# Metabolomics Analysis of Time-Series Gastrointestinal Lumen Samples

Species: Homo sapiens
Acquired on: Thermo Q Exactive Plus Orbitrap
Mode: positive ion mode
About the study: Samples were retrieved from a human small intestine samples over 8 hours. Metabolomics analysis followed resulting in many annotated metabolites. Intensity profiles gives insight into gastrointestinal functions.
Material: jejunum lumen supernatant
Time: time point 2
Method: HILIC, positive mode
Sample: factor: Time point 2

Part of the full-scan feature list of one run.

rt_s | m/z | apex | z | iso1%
436 | 433.2666 | 1.6e5 | - | -
436 | 126.1368 | 4.1e5 | - | -
436 | 206.1362 | 4.0e5 | - | -
437 | 118.0654 | 2.1e6 | - | -
437 | 130.0865 | 1.8e5 | - | -
437 | 102.1280 | 1.4e6 | - | -
438 | 126.1369 | 1.4e6 | - | -
438 | 96.1594 | 1.0e6 | - | -
438 | 165.0990 | 3.6e5 | - | -
438 | 79.0214 | 2.9e5 | - | -
438 | 64.1032 | 2.7e5 | - | -
438 | 66.1157 | 2.3e5 | - | -
438 | 115.1233 | 1.4e6 | 1 | 12
438 | 128.1404 | 6.3e5 | - | -
438 | 149.1251 | 3.5e5 | - | -
438 | 171.1807 | 1.8e5 | - | -
439 | 132.1022 | 1.9e6 | 1 | 6
439 | 185.1964 | 1.2e6 | - | -
439 | 116.1073 | 9.4e5 | - | -
439 | 86.0966 | 8.6e5 | - | -
439 | 88.1123 | 7.7e5 | - | -
439 | 74.0942 | 3.4e5 | - | -
439 | 141.1587 | 1.0e6 | 1 | 16
439 | 186.1292 | 5.4e5 | - | -
439 | 95.1532 | 4.8e5 | - | -
439 | 300.1925 | 2.3e5 | - | -
439 | 277.0902 | 1.7e5 | - | -
439 | 431.3852 | 1.7e5 | - | -
440 | 115.0869 | 2.2e5 | - | -
440 | 198.1773 | 1.8e5 | - | -
440 | 302.2083 | 1.5e5 | - | -
440 | 221.0927 | 1.4e5 | - | -
440 | 430.1981 | 1.9e5 | - | -
440 | 89.1075 | 1.6e5 | - | -
441 | 449.2441 | 3.5e5 | - | -
441 | 74.1081 | 3.2e5 | - | -
441 | 393.2143 | 2.2e5 | - | -
441 | 102.1280 | 1.4e6 | - | -
441 | 214.1484 | 5.1e5 | - | -
442 | 75.0999 | 1.8e6 | - | -
